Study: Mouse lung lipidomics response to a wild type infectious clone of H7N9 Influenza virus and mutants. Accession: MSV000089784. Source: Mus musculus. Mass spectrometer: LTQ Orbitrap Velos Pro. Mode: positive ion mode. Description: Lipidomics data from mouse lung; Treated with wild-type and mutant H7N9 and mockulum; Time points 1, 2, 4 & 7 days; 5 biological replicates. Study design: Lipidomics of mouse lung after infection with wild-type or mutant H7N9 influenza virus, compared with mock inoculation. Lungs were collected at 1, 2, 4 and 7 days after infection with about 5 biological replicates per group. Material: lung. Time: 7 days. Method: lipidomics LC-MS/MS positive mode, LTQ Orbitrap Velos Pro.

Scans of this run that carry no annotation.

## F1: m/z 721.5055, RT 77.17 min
strong (>30%): 184.0593 661.5311 703.7350
medium (5-30%): 184.9812 517.5632 519.4142 539.2351 549.4227 559.3835 575.5459 591.3693 597.6348 615.3729 623.5974 629.7420 633.1556 645.6793 647.5547 658.6342 660.7693 662.5977 663.5150 665.5210 676.7308 685.6040 686.4246 702.8625 704.7452

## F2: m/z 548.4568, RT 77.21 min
strong (>30%): 449.3556 530.4541 531.3935
medium (5-30%): 305.1744 306.1463 343.2098 409.2390 413.3428 418.2774 431.2764 436.3300 448.5494 475.5276 488.4880 489.3319 490.3330 493.4378 502.6994 503.4642 504.5430 512.5061 513.4548 529.4752 539.9910
weak (<5%): 251.0951 386.3004 430.4239 491.2487

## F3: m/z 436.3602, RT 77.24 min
strong (>30%): 100.0867 391.2719
medium (5-30%): 418.3913 419.3825
weak (<5%): 322.8470 323.9859 324.9360 337.3030 392.2809 401.1771

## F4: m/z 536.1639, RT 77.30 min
strong (>30%): 149.0448 281.0510 299.0616 415.0364
medium (5-30%): 100.1121 167.0552 221.0840 223.0632 239.0945 326.9644 341.0176 344.9760 359.0287 417.8565 476.8710
weak (<5%): 147.0656 225.0429 355.0699 503.1047

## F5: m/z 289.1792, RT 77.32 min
strong (>30%): 106.0862 172.9714 174.9144
medium (5-30%): 107.0896 116.9088 124.9999 144.9401 174.9710 190.9812 224.9639 227.1995 228.2039 229.0341 271.1683 271.2055
weak (<5%): 95.0855 98.9840 121.1010 132.9046 135.1163 137.0968 162.9741 179.0740 226.9610 234.1293 243.1736 271.2451 281.2313

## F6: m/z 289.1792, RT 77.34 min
strong (>30%): 228.9126 271.2127 272.2022
medium (5-30%): 107.0387 151.1345 161.0789 175.1488 189.1339 191.1646 193.1641 205.2325 227.2855 230.0739 243.2486 247.1545 253.1979 261.2175
weak (<5%): 109.9995 123.0859 137.1493 157.1634 165.1237 186.1321 219.1074 237.0002 244.1198 245.2886 248.1453

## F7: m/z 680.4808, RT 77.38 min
strong (>30%): 624.4502 662.5091 663.5674
medium (5-30%): 545.4521 568.4412 581.3226 599.6473 606.3585 617.6776 620.0589 622.4207 635.6400 645.6511
weak (<5%): 369.2626 431.1853 517.4399 549.4385 561.5133 563.6152 567.5571 604.6366 608.5326 620.8441 621.6971 623.6216 625.4928 627.3849 644.6757

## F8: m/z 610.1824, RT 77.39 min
strong (>30%): 285.0094 355.0695
medium (5-30%): 100.1120 149.0447 221.0839 239.0947 281.0510 283.2632 299.0616 400.9838 415.0358 418.9947
weak (<5%): 167.0554 225.0430 266.9981 344.9762

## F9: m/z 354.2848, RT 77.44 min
strong (>30%): 103.0979 175.0924
medium (5-30%): 336.3759 337.2457

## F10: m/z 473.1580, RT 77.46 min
strong (>30%): 195.0358 237.0828
medium (5-30%): 103.0752 116.9679 361.1561 417.2179
weak (<5%): 100.1121 123.0802 134.9786

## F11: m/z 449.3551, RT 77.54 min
strong (>30%): 141.0650 142.0847 289.1766 290.1424 291.1421 309.1702 431.3592
medium (5-30%): 85.0849 86.0902 99.1232 143.0978 148.9976 307.2451 308.2016 350.2210 361.4166 389.3002 391.3212 413.4041 432.3170 433.2219
weak (<5%): 123.0357 150.0659 349.2265 390.1944 392.7115 405.4004 407.4435

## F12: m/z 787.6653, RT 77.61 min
strong (>30%): 183.9919 769.7670
medium (5-30%): 768.8600 770.8011
weak (<5%): 710.6051 727.5302 729.1016 729.7964 752.8906

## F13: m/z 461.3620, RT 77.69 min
strong (>30%): 149.0231
medium (5-30%): 100.1120 387.1706 389.2513
weak (<5%): 92.9486 101.1160 142.1246 219.0250 235.1259 287.1883 307.0106 368.7256 449.0529

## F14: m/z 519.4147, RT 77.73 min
strong (>30%): 501.3932
medium (5-30%): 255.1729 389.3069 419.3632 420.3313 459.1493 461.3600 474.4728 477.3807 483.5239 502.4260 503.2181
weak (<5%): 123.1249 253.1898 281.0891 295.1723 387.3338 407.3486 425.4453 431.3290 443.3773 445.4102 447.3822 460.1989 462.5121 473.4756 484.3058 510.9669

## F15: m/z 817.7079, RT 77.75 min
strong (>30%): 183.9894
medium (5-30%): 185.0764 186.0191 798.8502 799.7760
weak (<5%): 632.6591 757.4570 758.9453 759.7488 775.6141 781.9351 800.6211

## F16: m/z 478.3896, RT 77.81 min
strong (>30%): 433.3482
medium (5-30%): 432.4450 460.3754 461.2968
weak (<5%): 371.2629 418.4231 419.3557 434.2327 442.4395

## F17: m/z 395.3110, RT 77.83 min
strong (>30%): 377.2671
medium (5-30%): 109.0590 111.0519 123.0799 125.1137 137.0678 139.0250 151.1046 165.0916 191.1437 193.1408 207.1808 233.2592 307.2849 335.2169 337.2496 338.2132 349.3104 353.0483 359.3192 378.2308
weak (<5%): 177.0471 269.1985 289.3587 295.2091 317.2458 350.3644 351.3092

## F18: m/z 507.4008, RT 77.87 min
strong (>30%): 462.4024 489.4555
medium (5-30%): 447.4603 448.4145 449.3913 461.5010 471.4188 490.4673
weak (<5%): 289.2073 408.4143 431.1240 450.2078 463.4022 488.7238 498.4464

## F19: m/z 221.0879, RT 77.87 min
strong (>30%): 118.9837 161.0306 221.0877
medium (5-30%): 104.9681 116.9681 132.9994 179.0412
weak (<5%): 90.9524 102.9525 136.9943

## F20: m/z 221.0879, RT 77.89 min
strong (>30%): 161.0417 203.1471
medium (5-30%): 119.0823 123.0876 137.1402 149.1038 151.1086 163.0706 164.0548 165.0880 175.0677 179.0849 193.1440
weak (<5%): 107.1313 121.1634 177.2018 178.1002 204.0186 205.0751

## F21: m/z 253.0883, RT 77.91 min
strong (>30%): 108.9266 168.9839
medium (5-30%): 100.1122 116.9681 126.9371 132.9629 150.9735 195.0360 211.0306
weak (<5%): 95.0855 109.1012 123.0806 123.1168 137.0958 149.1324 195.1012 211.1522 217.1581 235.1453 235.1661

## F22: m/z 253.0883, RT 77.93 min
strong (>30%): 211.0223 235.1587
medium (5-30%): 169.0327 193.0468 195.0405 197.1916 207.2169 217.2072
weak (<5%): 139.1052 151.1373 155.1805 177.1451 179.1899 236.2530

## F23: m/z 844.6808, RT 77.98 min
strong (>30%): 184.0011 827.7870
medium (5-30%): 185.0179 785.7366 828.7107
weak (<5%): 185.9566 629.5337 715.6785 745.8105 747.7588 757.4749 784.0035 786.5696 787.8232 799.8191 801.6217

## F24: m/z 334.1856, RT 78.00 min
strong (>30%): 97.0814 101.0677 113.0052 115.0635 169.0882 171.0351 316.3399 317.1735
medium (5-30%): 109.0569 111.1490 123.1644 131.0484 137.0874 141.0940 149.0523 155.0848 165.1827 167.1920 187.2114 204.1370 215.2171 248.2640 271.2311 274.2203 276.2351 288.3282 289.1018 299.2223

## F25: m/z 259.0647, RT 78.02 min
strong (>30%): 199.1577 241.1398 242.1532
medium (5-30%): 117.1035 121.1130 129.0753 140.1194 162.0544 173.2177 175.1126 177.1451 184.1428 185.1221 187.1352 189.1615 191.1274 199.8282 201.2321 203.2429 213.0992 216.0781 217.1094 227.2480 231.1160 242.7696
weak (<5%): 98.0649 171.0891 225.0855

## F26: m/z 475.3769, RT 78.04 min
strong (>30%): 419.2613 457.3802
medium (5-30%): 113.1478 141.1173 149.1019 155.0526 169.1568 237.0878 238.1028 239.1311 289.2481 303.2151 307.2269 317.1295 321.2882 335.2783 363.2637 387.3085 415.1516 417.3464 429.4334 458.3420
weak (<5%): 123.0554 269.2011 283.2080 418.3497 439.3481 447.3998

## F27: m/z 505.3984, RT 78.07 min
strong (>30%): 487.3715
medium (5-30%): 195.1004 318.2582 375.2757 404.1132 405.4604 417.4769 431.4589 442.3081 445.2463 447.2969 459.5350 460.3774 468.3463 469.5157 488.2459
weak (<5%): 139.1059 174.2264 179.2068 184.9411 242.1005 359.1291 383.4541 406.2674 407.3575 463.5108 470.3518 497.0744

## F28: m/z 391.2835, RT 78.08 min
strong (>30%): 113.0446 148.9616 279.1001
medium (5-30%): 166.9485 261.1085 373.3640
weak (<5%): 233.1919 279.8814 374.2288

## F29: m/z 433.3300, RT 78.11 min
strong (>30%): 127.0648 141.0429 275.0518 289.0869 293.1714 320.9305 322.9203
medium (5-30%): 85.0939 99.0829 148.9525 208.9081 307.2010 318.9030 415.3586 416.3410
weak (<5%): 210.9361 273.1002 287.9146 303.1846 322.0296 345.2516 373.2759 375.0883 397.2121 414.3965

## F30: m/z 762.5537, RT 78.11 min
strong (>30%): 100.1121 184.0731
medium (5-30%): 495.2659 551.3273 607.3901
weak (<5%): 124.9997 185.0767 663.4515

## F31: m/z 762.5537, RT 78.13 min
strong (>30%): 663.4910
medium (5-30%): 183.9787 607.5289 744.8115
weak (<5%): 577.6183 664.3727 745.7908

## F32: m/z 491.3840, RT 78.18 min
strong (>30%): 473.4090 491.3902
medium (5-30%): 392.2720 403.4054 415.4311 431.3798 433.3788 435.1242 446.3671 455.3358 456.2406 474.3075 482.8217
weak (<5%): 151.0932 193.0383 309.1072 321.2312 333.2445 361.2965 375.2992 391.2916 413.3439 417.3521 432.3018 445.3620 447.4378 463.3905 475.1887

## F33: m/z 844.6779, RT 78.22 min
strong (>30%): 183.9992
medium (5-30%): 184.8662 826.9349
weak (<5%): 547.5789 784.8544 786.7208 826.2716 827.8297

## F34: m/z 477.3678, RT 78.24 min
strong (>30%): 459.3591 460.2091
medium (5-30%): 370.1516 401.2328 403.2477 417.3091 419.3396 421.2952 441.5206 444.2155
weak (<5%): 123.0287 151.0787 209.1193 255.1198 291.1171 296.1541 319.2927 323.2585 347.1995 365.2168 369.1770 389.2751 413.3626 418.2644 420.3008 431.3389 445.3443 449.4351

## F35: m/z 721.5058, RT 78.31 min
strong (>30%): 184.0264 661.3713 663.6063 703.1428 703.7769
medium (5-30%): 185.1486 251.1816 493.3128 547.5368 549.5258 559.4620 573.4550 575.5562 580.5554 589.4938 595.3843 597.6614 603.5472 617.7180 622.6331 623.6716 633.3443 645.5891 647.3130 664.4790 675.6877 676.7262 704.7089

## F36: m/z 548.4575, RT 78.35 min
strong (>30%): 449.3394 530.4921 531.4069
medium (5-30%): 305.0008 306.1055 306.9738 408.2948 417.3500 418.2083 431.2984 435.4296 447.4474 448.4841 460.7899 472.4300 475.5173 485.3351 488.3952 489.4504 490.3492 491.5091 502.5348 503.5403 506.3336 512.5350 513.4443 529.6542
weak (<5%): 436.3809

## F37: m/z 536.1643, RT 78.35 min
strong (>30%): 149.0446 281.0508 299.0614 344.9757
medium (5-30%): 100.1120 147.0653 167.0552 221.0838 223.0627 225.0426 239.0938 326.9653 341.0174 359.0283 415.0364 417.8567
weak (<5%): 283.0297 302.9096 320.9183 355.0693 358.8437

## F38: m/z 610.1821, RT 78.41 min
strong (>30%): 355.0694
medium (5-30%): 149.0447 221.0839 239.0944 281.0509 283.2629 285.0094 299.0614 400.9837 415.0364 418.9933
weak (<5%): 100.1121 167.0550 266.9988 344.9761

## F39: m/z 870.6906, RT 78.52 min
strong (>30%): 183.9832 852.8351
medium (5-30%): 551.5482 573.5525 599.6046 794.5795 810.7570 811.8287 812.6504 834.8752 851.9592 853.7626
weak (<5%): 549.6210 571.6261 597.5693 608.6390 627.6483 685.7404 729.7316 770.7292 771.9919 782.8945 785.6920 813.4641 815.1689 825.0078 835.7844

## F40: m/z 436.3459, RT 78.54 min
strong (>30%): 100.0569 391.2168
medium (5-30%): 322.9211 417.4970 418.3561 419.2534
weak (<5%): 324.0815 325.0159 337.1599 376.3606 378.2713 400.4145 401.2789

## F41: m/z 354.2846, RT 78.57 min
strong (>30%): 103.0756 175.0865 337.2613

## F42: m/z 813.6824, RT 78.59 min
strong (>30%): 184.0352 795.7666
medium (5-30%): 628.5913
weak (<5%): 185.0824 753.6698 754.7833 795.1058

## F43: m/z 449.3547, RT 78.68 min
strong (>30%): 141.1138 142.0637 289.1337 290.1638 291.1438 308.1898 309.2460 431.3943
medium (5-30%): 99.0545 143.0865 148.9661 150.0249 307.1152 389.3271 391.4622 413.3802 432.3969 433.1765
weak (<5%): 151.0734 167.0567 321.2160 350.2423 361.3232 390.3985 392.8698 403.3958 407.1709 430.4930

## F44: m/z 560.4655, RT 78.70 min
strong (>30%): 461.3785 502.3258 542.4467 543.4330 560.4730
medium (5-30%): 123.0748 266.2115 294.3483 330.3297 339.2408 407.3863 416.4708 442.4030 443.3091 465.7062 472.3926 484.1176 486.4959 500.2259 509.3549 515.3824 524.6846 525.4714
weak (<5%): 195.1427 303.2684 361.4130 430.3524 473.3917

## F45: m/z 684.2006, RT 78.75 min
strong (>30%): 149.0447 221.0839 225.0425 285.0094 341.0177 359.0282
medium (5-30%): 100.1122 147.0656 167.0553 223.0626 239.0946 266.9988 281.0508 299.0618 324.9870 355.0695 400.9855 418.9933 429.0874 569.4001
weak (<5%): 109.1008 118.0491 128.9933 207.0283 209.0117 344.9792 475.0030

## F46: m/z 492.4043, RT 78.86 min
strong (>30%): 448.3624
medium (5-30%): 447.4036 475.4099
weak (<5%): 433.3484 435.3708

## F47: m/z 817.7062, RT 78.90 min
strong (>30%): 183.9460
medium (5-30%): 184.9355 185.9539 798.9384 799.8087
weak (<5%): 632.6375 676.6208 757.5051 759.5020 800.6536

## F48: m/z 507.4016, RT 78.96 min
strong (>30%): 462.3795 489.4466
medium (5-30%): 419.2997 447.3969 448.4422 449.3255 450.0926 461.4225 471.5073 490.3836
weak (<5%): 224.8998 253.0468 265.1320 295.2724 309.3497 433.3633 445.4262 463.3681 472.4266 488.4623 499.2710

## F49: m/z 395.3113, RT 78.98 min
strong (>30%): 377.2686
medium (5-30%): 97.0764 123.0963 137.1440 151.1340 165.1899 179.1005 191.2197 193.1868 307.1235 333.2997 335.2960 349.3745 359.3092 378.2346
weak (<5%): 95.0528 109.1507 111.1179 125.0254 167.0421 177.1879 205.1964 253.3173 277.3060 337.2722 352.2892 360.3434 367.3254

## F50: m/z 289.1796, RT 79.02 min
strong (>30%): 106.1352 229.2394 271.1481
medium (5-30%): 107.1133 123.1402 147.0405 149.1933 191.1920 201.1022 219.2451 230.2680 231.2421 243.1079 245.1359 247.1800 253.2031 254.1200 272.2665
weak (<5%): 97.1266 161.0631 163.0486 165.0385 175.0316 184.1282 213.1926 241.2472 257.2436 266.2651

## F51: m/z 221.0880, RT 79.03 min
strong (>30%): 118.9836 221.0877
medium (5-30%): 161.0305 179.0411
weak (<5%): 90.9523 102.9524 104.9680 116.9680 132.9992 136.9944
